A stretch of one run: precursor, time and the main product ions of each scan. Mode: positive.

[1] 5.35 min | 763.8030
89.057:0.027
124.080:0.032
133.082:0.043
149.057:0.025
195.801:0.023
225.150:0.024
276.156:0.027
311.293:0.154
325.206:0.024
337.106:0.036
553.417:0.024
555.366:0.026
736.457:0.023
759.425:0.024
759.526:0.027
759.684:0.026
760.419:0.032
760.489:0.115
761.535:0.104
761.812:0.143
762.147:0.154
763.797:1.000

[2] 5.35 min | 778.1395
215.142:0.050
293.219:0.052
312.297:0.066
337.104:0.183
365.139:0.078
393.225:0.055
435.225:0.067
463.316:0.070
576.498:0.056
612.524:0.052
755.474:0.051
757.509:0.067
761.097:0.052
763.831:0.054
769.549:0.079
774.509:0.075
774.556:0.056
775.516:0.207
775.950:0.067
776.499:0.239
776.549:0.161
778.142:1.000

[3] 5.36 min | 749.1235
133.084:0.053
177.109:0.053
311.293:0.159
337.108:0.056
365.135:0.046
421.235:0.059
433.284:0.042
433.331:0.038
443.305:0.036
497.423:0.033
497.461:0.031
745.473:0.054
745.561:0.031
745.805:0.033
746.490:0.053
746.512:0.061
746.980:0.035
747.096:0.043
747.133:0.076
747.314:0.033
747.471:0.248
749.124:1.000

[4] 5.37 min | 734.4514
89.056:0.048
133.083:0.039
166.088:0.063
188.102:0.054
210.112:0.040
311.296:0.161
312.298:0.067
337.106:0.098
407.244:0.035
419.322:0.039
423.308:0.032
556.450:0.090
557.469:0.036
574.468:0.064
706.224:0.036
727.121:0.047
731.485:0.165
732.393:0.034
732.468:0.210
732.535:0.067
732.794:0.092
734.448:1.000

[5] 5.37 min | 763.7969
189.109:0.076
189.134:0.089
243.154:0.180
311.210:0.080
311.282:0.072
337.103:0.221
405.235:0.074
449.326:0.078
595.472:0.072
615.943:0.076
741.037:0.074
755.460:0.072
760.487:1.000
760.565:0.167
760.828:0.087
760.987:0.820
761.497:0.866
761.611:0.104
761.817:0.078
761.990:0.178
762.136:0.208
763.803:0.757

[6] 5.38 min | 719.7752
89.054:0.023
124.079:0.024
133.082:0.044
175.103:0.022
177.112:0.022
188.101:0.049
210.116:0.024
291.195:0.023
311.292:0.102
312.296:0.027
343.743:0.020
358.223:0.031
387.277:0.019
670.442:0.021
716.460:0.089
716.496:0.093
716.793:0.028
716.954:0.043
717.469:0.126
717.790:0.113
718.117:0.175
719.774:1.000

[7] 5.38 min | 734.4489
87.029:0.037
133.086:0.031
163.115:0.029
172.099:0.031
311.291:0.071
312.298:0.036
337.106:0.058
343.243:0.031
365.269:0.040
421.256:0.046
425.314:0.059
479.286:0.035
516.333:0.031
574.468:0.081
713.497:0.035
714.501:0.033
715.027:0.033
731.518:0.089
732.148:0.038
732.488:0.153
732.793:0.160
734.448:1.000

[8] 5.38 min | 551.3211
132.083:0.014
139.074:0.014
165.125:0.022
166.091:0.015
167.105:0.013
233.135:0.013
257.212:0.020
277.219:0.013
293.212:0.015
327.289:0.013
351.241:0.014
423.925:0.014
449.258:0.037
450.258:0.019
451.278:0.015
463.341:0.014
477.250:0.062
495.264:0.017
509.317:0.019
549.308:0.051
549.372:0.080
551.319:1.000

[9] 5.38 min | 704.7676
89.054:0.032
133.082:0.081
166.083:0.030
265.167:0.033
311.295:0.184
312.300:0.030
365.138:0.111
366.144:0.029
403.236:0.037
411.240:0.028
435.379:0.029
529.363:0.029
582.381:0.029
610.221:0.035
697.445:0.029
701.401:0.045
701.447:0.058
701.545:0.028
702.082:0.028
702.441:0.058
703.103:0.081
704.762:1.000

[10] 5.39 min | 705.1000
144.075:0.045
177.108:0.028
187.096:0.030
199.121:0.039
293.204:0.025
311.292:0.136
312.299:0.026
337.101:0.052
343.246:0.036
365.134:0.076
366.138:0.030
391.267:0.024
425.315:0.024
507.349:0.021
551.330:0.026
701.450:0.074
702.135:0.028
702.451:0.025
702.497:0.034
703.112:0.114
703.451:0.164
705.097:1.000

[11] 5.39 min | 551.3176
89.054:0.022
151.108:0.020
241.166:0.022
246.116:0.022
250.221:0.020
298.324:0.021
319.075:0.022
323.219:0.026
323.290:0.020
327.301:0.027
344.231:0.018
448.181:0.020
449.238:0.030
476.484:0.024
494.255:0.020
502.121:0.020
548.352:0.021
548.398:0.049
548.640:0.020
549.312:0.119
549.377:0.172
551.321:1.000

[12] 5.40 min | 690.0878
89.056:0.036
127.150:0.024
177.105:0.023
209.113:0.022
210.118:0.055
265.162:0.034
311.295:0.256
337.104:0.025
337.230:0.025
343.253:0.021
365.256:0.038
494.303:0.023
617.445:0.025
619.150:0.027
672.465:0.027
675.390:0.027
686.942:0.024
687.430:0.053
687.476:0.086
688.320:0.029
688.432:0.097
690.088:1.000

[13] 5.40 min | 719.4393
716.457:1.000
716.525:0.065
716.963:0.763
717.467:0.304
719.440:0.562

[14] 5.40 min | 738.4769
188.082:0.047
205.084:0.052
223.133:0.048
225.110:0.040
228.136:0.062
268.159:0.042
337.100:0.091
439.240:0.047
465.257:0.044
581.386:0.051
690.105:0.072
690.748:0.048
694.936:0.059
719.502:0.042
734.447:0.078
734.775:0.190
735.116:0.047
735.516:0.541
736.003:0.070
736.426:0.117
736.521:0.410
738.472:1.000

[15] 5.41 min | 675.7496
89.054:0.049
133.081:0.045
237.110:0.031
287.208:0.024
291.195:0.026
311.292:0.196
337.102:0.091
338.110:0.026
365.137:0.272
366.134:0.032
409.306:0.028
661.477:0.026
663.299:0.026
672.431:0.105
672.472:0.083
672.935:0.092
673.443:0.165
673.755:0.086
673.939:0.028
673.988:0.026
674.093:0.076
675.748:1.000

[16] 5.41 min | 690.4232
133.082:0.114
144.077:0.099
177.106:0.056
311.297:0.156
312.297:0.086
337.107:0.102
366.133:0.055
377.221:0.066
389.189:0.047
412.927:0.047
683.092:0.064
684.104:0.054
685.171:0.051
686.463:0.062
687.125:0.048
687.402:0.052
687.469:0.198
688.438:0.114
688.483:0.151
688.528:0.078
688.768:0.111
690.425:1.000

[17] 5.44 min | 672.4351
139.132:0.045
144.079:0.047
149.060:0.058
154.087:0.050
155.184:0.046
163.112:0.058
215.138:0.040
303.124:0.040
513.228:0.048
527.382:0.055
637.270:0.041
637.426:0.046
639.419:0.040
668.522:0.040
669.402:0.068
669.456:0.084
669.514:0.144
669.970:0.099
670.390:0.053
670.460:0.112
670.511:0.050
672.435:1.000

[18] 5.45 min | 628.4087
89.056:0.034
133.083:0.066
137.133:0.021
164.104:0.022
175.097:0.026
177.112:0.033
188.103:0.022
233.176:0.024
311.308:0.029
322.263:0.021
344.250:0.024
365.260:0.028
369.234:0.022
545.406:0.047
597.396:0.022
625.383:0.028
625.456:0.073
625.933:0.045
626.340:0.024
626.436:0.064
626.487:0.029
628.409:1.000

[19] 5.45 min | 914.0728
89.054:0.034
210.122:0.045
238.113:0.037
245.225:0.034
265.193:0.038
311.284:0.091
429.372:0.041
433.345:0.037
435.321:0.048
443.311:0.083
444.343:0.041
469.290:0.035
473.296:0.054
489.339:0.045
497.286:0.035
862.404:0.051
910.589:0.062
910.641:0.087
911.094:0.129
911.584:0.221
912.098:0.062
914.075:1.000

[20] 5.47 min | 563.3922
124.047:0.124
133.083:0.073
165.085:0.181
166.090:0.084
207.104:0.144
207.134:1.000
208.140:0.182
238.115:0.096
249.145:0.175
251.126:0.189
266.149:0.127
267.161:0.253
298.137:0.271
311.295:0.084
337.235:0.065
365.267:0.066
409.256:0.076
560.359:0.077
560.422:0.911
560.866:0.062
561.424:0.276
563.393:0.526

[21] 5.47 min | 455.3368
81.066:0.052
121.097:0.043
135.113:0.049
137.126:0.031
147.127:0.030
185.133:0.029
203.177:0.070
204.186:0.034
275.195:0.029
299.202:0.033
319.229:0.027
343.227:0.027
367.341:0.029
369.346:0.027
427.358:0.049
435.358:0.027
437.342:0.264
438.354:0.058
439.357:0.063
452.320:0.062
453.335:0.196
455.336:1.000

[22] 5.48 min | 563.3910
124.043:0.107
133.083:0.049
165.088:0.159
207.098:0.229
207.134:1.000
208.136:0.125
247.241:0.060
249.152:0.068
251.126:0.207
265.257:0.075
266.145:0.114
267.155:0.369
268.160:0.047
283.261:0.054
298.139:0.336
299.139:0.059
395.243:0.101
409.266:0.049
529.501:0.063
560.423:0.519
561.421:0.226
563.388:0.673

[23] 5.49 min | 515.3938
126.074:0.009
173.077:0.014
175.103:0.009
231.139:0.009
273.154:0.009
277.207:0.009
319.216:0.010
370.239:0.009
389.235:0.009
427.265:0.010
445.374:0.009
453.328:0.017
455.357:0.013
475.316:0.010
477.329:0.051
478.320:0.009
496.409:0.015
512.340:0.011
512.393:0.009
512.486:0.009
513.355:0.058
515.392:1.000

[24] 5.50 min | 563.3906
95.080:0.067
165.086:0.132
207.134:1.000
208.140:0.126
245.138:0.059
247.242:0.122
249.150:0.151
251.123:0.322
265.253:0.350
266.146:0.149
267.157:0.351
283.264:0.174
298.140:0.260
299.141:0.082
309.278:0.063
313.276:0.059
337.232:0.063
483.372:0.105
547.510:0.068
560.416:0.093
561.404:0.177
563.388:0.659

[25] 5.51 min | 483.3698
125.094:0.053
171.102:0.042
189.109:0.095
195.097:0.029
239.238:0.036
480.373:0.033
481.266:0.023
481.352:0.543
483.371:1.000

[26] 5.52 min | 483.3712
189.110:0.051
481.352:1.000
483.372:0.340

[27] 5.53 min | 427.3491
81.065:0.054
125.054:0.042
135.115:0.060
149.126:0.052
171.119:0.053
174.138:0.058
177.162:0.062
189.161:0.051
191.181:0.107
192.176:0.044
203.181:0.059
217.196:0.070
243.214:0.046
247.162:0.044
273.197:0.046
340.297:0.046
383.326:0.093
407.352:0.095
411.358:0.069
425.335:0.157
425.376:0.063
427.346:1.000

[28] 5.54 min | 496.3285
91.053:0.406
95.081:0.287
133.095:0.436
153.125:0.307
165.088:0.287
183.166:0.436
190.107:0.366
192.156:0.465
208.114:0.307
221.106:0.366
232.211:0.307
277.215:0.931
293.235:0.327
295.232:0.307
337.120:0.297
382.277:0.475
397.269:0.287
441.213:0.386
493.323:0.624
494.356:1.000
494.569:0.881
494.817:0.337

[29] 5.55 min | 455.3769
123.113:0.062
155.100:0.097
203.178:0.059
205.197:0.068
215.142:0.106
231.213:0.053
233.157:0.085
239.245:0.060
271.243:0.063
293.218:0.059
301.176:0.054
313.210:0.070
395.287:0.063
408.409:0.057
415.319:0.056
417.340:0.107
435.323:0.417
436.324:0.094
437.341:0.097
452.316:0.068
453.339:0.457
455.374:1.000

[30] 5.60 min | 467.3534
93.065:0.083
97.095:0.096
134.089:0.081
145.099:0.094
184.117:0.135
207.138:0.117
241.160:0.086
275.194:0.081
277.211:0.091
328.338:0.115
330.251:0.117
389.004:0.096
407.247:0.096
414.247:0.089
423.325:0.138
446.377:0.297
447.339:0.109
452.375:0.112
464.324:0.099
465.261:0.159
465.332:1.000
467.357:0.966

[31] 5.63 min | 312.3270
89.038:0.094
109.095:0.075
117.068:0.078
123.070:0.072
125.128:0.081
133.097:0.072
133.975:0.091
149.057:0.586
153.058:0.098
171.969:0.072
197.129:0.078
202.853:0.121
213.163:0.068
221.226:0.078
248.121:0.114
252.146:0.107
254.155:0.075
275.197:0.156
293.114:0.078
293.207:0.072
303.275:0.101
312.326:1.000

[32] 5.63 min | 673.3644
175.126:0.094
189.111:0.116
297.265:0.091
337.106:0.130
361.135:0.091
365.128:0.204
365.175:0.116
383.320:0.108
407.203:0.105
415.224:0.102
423.369:0.088
426.349:0.099
443.322:0.088
658.477:0.088
664.105:0.122
670.451:0.470
670.541:0.113
670.760:0.159
670.961:0.337
671.103:0.116
671.461:0.609
673.367:1.000

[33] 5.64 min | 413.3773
81.065:0.109
119.082:0.082
123.113:0.125
135.108:0.119
147.113:0.128
157.099:0.126
161.130:0.077
201.166:0.068
207.136:0.085
211.149:0.096
215.180:0.151
227.141:0.082
234.234:0.077
239.181:0.080
244.170:0.069
253.250:0.071
393.354:0.194
395.369:0.847
396.335:0.091
396.369:0.173
411.355:0.292
413.382:1.000

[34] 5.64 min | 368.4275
86.105:0.021
133.097:0.015
138.064:0.021
147.117:0.020
148.115:0.024
159.105:0.018
161.133:0.015
171.101:0.022
175.139:0.021
182.161:0.013
189.003:0.026
205.197:0.015
215.042:0.013
217.884:0.018
219.208:0.013
227.187:0.024
243.205:0.015
259.238:0.021
286.196:0.024
365.137:0.018
366.141:0.105
368.426:1.000

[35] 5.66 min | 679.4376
117.084:0.035
135.109:0.037
152.070:0.036
174.108:0.032
202.100:0.031
217.100:0.031
337.104:0.364
338.108:0.068
339.112:0.035
365.137:0.473
366.137:0.127
397.136:0.031
423.188:0.069
425.331:0.034
482.310:0.031
491.337:0.060
505.346:0.032
663.494:0.033
676.474:0.089
676.522:0.035
677.453:0.175
679.440:1.000

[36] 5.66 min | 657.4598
101.092:0.202
117.087:0.353
157.098:0.217
175.132:0.225
186.117:0.199
213.109:0.353
215.143:0.239
227.131:0.427
244.168:0.399
383.206:0.835
384.207:0.259
401.219:0.801
447.296:0.205
469.342:0.219
470.357:0.222
483.370:0.769
484.370:0.353
639.445:1.000
640.451:0.385
654.483:0.182
655.466:0.393
655.548:0.160

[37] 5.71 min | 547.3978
108.049:0.205
113.054:0.106
153.160:0.106
199.123:0.116
207.099:1.000
235.134:0.171
251.156:0.232
282.143:0.532
307.204:0.113
319.221:0.113
319.265:0.102
331.301:0.102
337.236:0.154
379.244:0.106
406.329:0.102
411.366:0.235
466.357:0.140
500.749:0.106
545.089:0.147
545.371:0.563
545.410:0.242
547.403:0.938

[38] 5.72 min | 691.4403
87.039:0.037
115.073:0.056
133.088:0.037
136.077:0.037
211.088:0.052
221.156:0.037
256.215:0.041
265.124:0.044
318.124:0.040
325.165:0.048
337.263:0.038
415.234:0.056
436.220:0.045
437.213:0.099
445.273:0.056
450.319:0.040
459.320:0.038
483.379:0.077
505.344:0.157
688.486:0.152
689.464:0.268
691.443:1.000

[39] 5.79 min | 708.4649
133.083:0.038
135.075:0.018
166.090:0.015
177.106:0.035
210.095:0.012
241.188:0.013
283.153:0.021
327.271:0.017
337.103:0.022
351.211:0.013
365.139:0.117
366.138:0.032
387.240:0.018
393.221:0.017
665.373:0.015
705.448:0.065
705.490:0.059
705.576:0.014
705.986:0.040
706.391:0.014
706.462:0.081
708.464:1.000

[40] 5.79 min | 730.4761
89.051:0.029
97.096:0.024
115.068:0.026
156.090:0.026
218.113:0.027
227.199:0.032
295.224:0.029
311.192:0.026
403.169:0.027
436.316:0.034
481.236:0.029
577.421:0.024
613.489:0.027
710.508:0.024
719.984:0.031
726.926:0.036
727.436:0.046
727.516:0.090
727.952:0.092
727.995:0.093
728.471:0.108
730.478:1.000

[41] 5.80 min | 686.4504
115.073:0.023
117.089:0.018
175.129:0.017
177.109:0.027
186.122:0.030
215.144:0.021
227.197:0.018
273.188:0.018
302.209:0.023
313.015:0.022
387.249:0.019
447.296:0.024
448.301:0.019
506.328:0.018
545.334:0.021
622.432:0.019
667.446:0.019
683.458:0.034
683.548:0.020
683.964:0.042
684.474:0.063
686.449:1.000

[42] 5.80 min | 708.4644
125.095:0.023
177.112:0.054
178.110:0.024
219.134:0.024
235.170:0.028
283.114:0.029
337.096:0.029
365.136:0.141
366.144:0.055
395.306:0.026
399.330:0.026
425.251:0.031
484.008:0.029
577.250:0.026
618.175:0.026
676.958:0.024
694.506:0.029
705.440:0.136
705.495:0.130
706.485:0.157
706.629:0.025
708.464:1.000

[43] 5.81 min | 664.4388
89.054:0.012
115.073:0.021
117.089:0.016
133.080:0.023
157.120:0.023
175.130:0.018
204.115:0.013
210.115:0.014
389.252:0.021
409.216:0.014
409.762:0.015
423.373:0.015
438.301:0.016
467.812:0.016
511.390:0.015
599.372:0.013
643.588:0.013
653.454:0.024
661.443:0.028
661.958:0.026
662.459:0.046
664.438:1.000

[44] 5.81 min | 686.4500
81.027:0.026
115.070:0.049
117.088:0.055
156.082:0.034
241.143:0.033
243.162:0.035
273.191:0.027
275.176:0.027
331.724:0.027
389.222:0.030
423.358:0.031
445.276:0.045
447.292:0.032
497.393:0.043
509.427:0.027
675.447:0.030
680.457:0.027
683.469:0.055
683.915:0.037
683.985:0.037
684.466:0.060
686.452:1.000

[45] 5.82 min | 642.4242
87.036:0.014
99.075:0.027
108.081:0.028
117.087:0.067
175.130:0.018
217.194:0.014
233.170:0.012
245.139:0.014
265.851:0.011
291.216:0.014
293.213:0.012
313.245:0.012
313.274:0.022
449.300:0.012
467.368:0.018
631.429:0.019
639.438:0.041
639.495:0.013
639.943:0.030
639.988:0.013
640.424:0.038
642.424:1.000

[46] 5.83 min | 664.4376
125.088:0.034
166.126:0.073
183.076:0.036
213.117:0.036
229.144:0.042
246.146:0.032
305.876:0.061
313.197:0.071
313.701:0.036
325.214:0.034
387.256:0.045
405.338:0.038
409.268:0.052
421.351:0.040
438.287:0.035
505.346:0.054
525.851:0.035
651.480:0.050
661.440:0.181
661.954:0.035
662.436:0.094
664.439:1.000

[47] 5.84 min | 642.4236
87.038:0.065
117.088:0.106
121.008:0.030
121.099:0.030
131.066:0.033
133.094:0.040
137.104:0.058
175.134:0.087
229.137:0.031
271.156:0.041
291.218:0.034
313.277:0.030
317.172:0.038
349.258:0.039
425.348:0.033
467.372:0.034
500.181:0.032
639.411:0.035
639.470:0.065
640.440:0.059
640.470:0.077
642.425:1.000

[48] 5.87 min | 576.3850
139.109:0.018
181.121:0.025
232.120:0.021
246.224:0.017
277.221:0.018
279.232:0.017
281.250:0.033
295.217:0.017
297.238:0.034
299.254:0.023
317.176:0.024
405.332:0.018
421.374:0.017
439.257:0.024
495.279:0.029
539.443:0.018
561.494:0.022
573.417:0.052
573.492:0.017
574.407:0.056
574.476:0.018
576.385:1.000

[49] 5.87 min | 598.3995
139.066:0.030
140.103:0.031
155.073:0.028
197.072:0.031
207.100:0.046
275.205:0.031
295.151:0.034
298.247:0.039
393.350:0.030
421.350:0.037
423.372:0.038
433.304:0.037
439.353:0.073
471.277:0.044
577.469:0.029
595.424:0.080
595.460:0.105
595.489:0.097
595.914:0.032
596.430:0.054
596.496:0.117
598.395:1.000

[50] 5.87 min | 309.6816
83.044:0.280
85.060:0.280
136.120:0.323
139.983:0.957
141.982:0.473
149.093:1.000
171.977:0.903
173.966:0.419
177.127:0.376
181.062:0.430
187.079:0.323
187.115:0.290
194.096:0.301
205.116:0.398
228.942:0.269
232.185:0.548
233.153:0.355
265.143:0.355
273.230:0.688
298.171:0.301
299.232:0.365
302.232:0.333

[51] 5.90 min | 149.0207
105.029:0.020
106.036:0.026
115.953:0.020
121.018:0.060
123.090:0.015
132.078:0.022
149.021:1.000

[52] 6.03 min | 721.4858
117.087:0.091
137.102:0.036
151.111:0.036
169.070:0.036
175.127:0.096
211.083:0.035
233.192:0.045
245.240:0.035
252.161:0.037
295.302:0.039
349.261:0.046
416.240:0.037
437.220:0.077
463.305:0.040
533.373:0.056
537.442:0.036
663.455:0.057
717.514:0.060
718.477:0.045
718.557:0.051
719.504:0.193
721.488:1.000

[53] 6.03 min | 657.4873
99.072:0.148
175.131:0.105
227.130:0.105
291.199:0.110
356.212:0.158
373.230:0.211
380.236:0.120
405.352:0.105
411.365:0.165
423.368:0.724
424.368:0.231
483.364:0.143
496.361:0.108
497.378:0.110
583.372:0.108
638.475:0.108
639.491:0.165
654.487:0.283
654.550:0.153
655.468:0.183
655.513:0.404
657.484:1.000

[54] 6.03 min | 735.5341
101.095:0.307
108.078:0.510
115.069:0.359
117.090:0.320
137.098:0.307
166.128:0.359
175.130:0.641
186.124:0.288
204.153:0.425
224.166:0.327
233.171:0.301
269.250:0.281
337.110:0.588
421.230:0.274
423.311:0.268
438.290:0.412
461.288:0.307
667.448:0.268
732.526:0.412
732.556:0.471
733.482:0.647
733.544:1.000

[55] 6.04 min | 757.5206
117.088:0.109
137.103:0.038
149.130:0.064
195.146:0.051
205.183:0.064
244.157:0.039
302.028:0.043
304.015:0.045
321.243:0.049
337.109:0.073
338.143:0.040
365.134:0.061
443.314:0.053
457.319:0.063
511.398:0.041
627.363:0.055
753.523:0.091
754.514:0.046
754.549:0.079
755.492:0.060
755.596:0.521
757.518:1.000

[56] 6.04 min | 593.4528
133.083:0.137
175.144:0.141
187.151:0.105
197.135:0.088
213.164:0.086
273.143:0.118
279.231:0.091
309.322:0.238
310.315:0.291
311.326:0.099
327.337:0.280
328.343:0.164
335.233:0.097
405.352:0.766
406.351:0.109
423.359:1.000
449.389:0.088
497.279:0.088
577.457:0.109
590.408:0.312
591.408:0.570
591.457:0.760

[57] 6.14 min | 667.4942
87.040:0.085
99.075:0.101
108.079:0.087
117.086:0.344
175.132:0.285
191.180:0.078
195.146:0.104
223.143:0.089
233.174:0.192
245.135:0.099
366.128:0.078
369.159:0.101
369.265:0.116
423.363:1.000
424.362:0.270
425.370:0.165
648.639:0.078
664.427:0.087
664.470:0.214
665.436:0.118
665.474:0.199
665.529:0.188

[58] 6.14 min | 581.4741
123.112:0.036
135.120:0.059
237.145:0.034
277.215:0.043
279.197:0.036
321.172:0.035
341.268:0.037
353.233:0.034
364.322:0.041
396.349:0.038
441.297:0.048
451.374:0.067
493.405:0.034
522.357:0.034
560.497:0.072
561.530:0.036
578.661:0.098
579.383:0.076
579.431:0.125
579.484:0.051
579.650:0.045
581.476:1.000

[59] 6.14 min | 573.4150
125.089:0.105
133.083:0.098
143.065:0.102
155.105:0.108
191.179:0.121
192.139:0.095
204.149:0.098
208.170:0.125
213.154:0.125
230.996:0.105
234.104:0.098
241.156:0.105
265.253:0.105
317.177:0.413
318.171:0.108
337.089:0.095
413.378:0.118
485.294:0.111
570.432:0.279
570.484:0.111
571.453:0.403
573.417:1.000

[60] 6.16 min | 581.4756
99.058:0.023
209.105:0.023
231.200:0.028
261.184:0.023
266.252:0.031
267.156:0.023
271.126:0.027
277.219:0.027
279.201:0.032
281.254:0.026
326.390:0.027
395.376:0.024
404.211:0.024
411.372:0.026
442.294:0.034
451.379:0.028
561.507:0.038
578.613:0.031
579.438:0.046
579.476:0.046
579.668:0.029
581.474:1.000

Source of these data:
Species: Homo sapiens
Mass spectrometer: maXis
Clinical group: healthy
Material: skin
Study: DrugMetabolism
MassIVE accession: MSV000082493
